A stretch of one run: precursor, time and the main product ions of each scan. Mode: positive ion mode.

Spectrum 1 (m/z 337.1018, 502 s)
177.1174=139,270.8514=106,333.6657=29,335.2213=139,337.1050=1000

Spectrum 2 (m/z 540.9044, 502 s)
115.1111=807,116.0984=175,117.0899=552,173.1519=1000,175.1329=241,231.1940=377,233.1746=222,291.2136=222,371.2492=222,429.2833=236

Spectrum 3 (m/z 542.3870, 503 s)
101.0945=282,115.1107=628,117.0893=391,173.1507=1000,177.1492=378,185.1415=276,214.1552=269,233.1698=327,307.2513=269,371.2300=263

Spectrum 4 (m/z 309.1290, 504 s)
101.0584=118,151.0955=109,249.1547=137,249.2616=127,252.8303=76,262.8130=94,262.8356=52,271.1691=99,292.7030=47,309.1305=1000

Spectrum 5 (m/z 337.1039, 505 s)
97.0627=208,162.9088=98,209.1840=153,257.1328=93,303.2979=93,303.9364=142,317.1912=164,337.1061=1000

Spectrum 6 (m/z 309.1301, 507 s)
90.9712=99,207.2070=95,238.9046=57,262.8678=65,309.1297=1000

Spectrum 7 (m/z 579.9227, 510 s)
81.0303=384,115.1112=863,117.0912=623,173.1550=1000,174.1574=521,231.1958=308,233.1717=397,243.1770=390,447.2885=397,579.9240=308

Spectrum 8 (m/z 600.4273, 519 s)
101.0945=386,115.1107=1000,117.0902=491,173.1519=886,175.1326=465,233.1809=386,307.2578=368,365.2871=412,371.2401=456,561.4082=351

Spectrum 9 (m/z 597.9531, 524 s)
115.1115=500,136.1043=331,173.1529=1000,174.1542=398,175.1325=322,186.1236=415,214.1519=373,231.1976=432,233.1698=644,559.3738=449

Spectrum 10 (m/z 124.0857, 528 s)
83.0597=48,124.0861=1000

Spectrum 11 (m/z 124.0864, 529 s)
112.9824=75,124.0862=1000

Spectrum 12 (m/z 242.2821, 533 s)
184.8892=231,242.2816=1000

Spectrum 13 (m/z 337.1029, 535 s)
253.0647=175,301.0547=200,321.3116=150,337.1047=1000

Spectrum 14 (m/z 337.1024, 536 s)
139.0541=221,190.9053=191,199.1087=243,217.0854=118,323.6785=250,337.1046=1000

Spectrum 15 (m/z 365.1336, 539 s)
117.0851=839,193.1685=1000,196.0550=742,298.8402=484

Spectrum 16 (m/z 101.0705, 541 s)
100.8943=241,101.0697=1000

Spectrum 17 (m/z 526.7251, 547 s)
190.9009=1000,226.9476=250,238.2205=312,271.3152=303,333.8563=330,358.8168=241,522.6872=223,523.5980=223,524.3549=312,524.8475=268

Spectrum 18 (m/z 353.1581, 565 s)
116.1133=165,216.9218=139,267.1180=156,268.1345=156,318.6970=104,333.2072=113,351.1795=313,351.2177=148,351.3251=183,353.1557=1000

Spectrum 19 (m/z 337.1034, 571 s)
119.0849=128,172.9703=86,188.9025=143,208.9999=94,209.9251=150,271.8355=94,302.7921=75,319.1879=79,335.1842=184,337.1044=1000

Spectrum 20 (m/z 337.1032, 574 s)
157.1230=89,170.9546=89,281.0974=85,296.3267=117,335.3600=44,337.1049=1000

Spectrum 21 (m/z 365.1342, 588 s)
80.9480=156,140.9090=250,184.8898=180,195.0976=148,196.8595=141,307.1501=141,309.1218=172,363.2202=148,365.1362=1000

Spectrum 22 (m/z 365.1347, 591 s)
158.9604=79,162.9955=76,196.8650=109,206.8951=98,226.9492=38,347.2018=91,349.2047=64,363.2103=79,363.4098=42,365.1398=1000

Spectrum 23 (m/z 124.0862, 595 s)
123.0517=69,123.0932=238,123.1150=67,123.9636=116,124.0372=57,124.0874=1000,124.1152=77

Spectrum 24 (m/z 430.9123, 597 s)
128.1505=207,158.9631=200,226.9515=1000,226.9767=131,227.0299=138,227.9160=255,318.8605=166,326.9768=186,429.2472=159,429.2875=324

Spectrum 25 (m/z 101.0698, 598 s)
99.0227=47,101.0704=1000

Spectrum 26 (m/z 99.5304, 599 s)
74.9342=250,77.9973=205,79.0162=568,87.0038=189,88.0073=455,88.0217=811,88.0584=235,96.0080=220,97.0088=1000,97.9540=280

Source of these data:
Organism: Homo sapiens
Mass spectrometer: maXis
Time: Week 5
Clinical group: healthy
Material: skin swab, upper back
Method: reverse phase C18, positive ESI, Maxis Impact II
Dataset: Lululemon clothes study
Keywords: clothes, beauty
MassIVE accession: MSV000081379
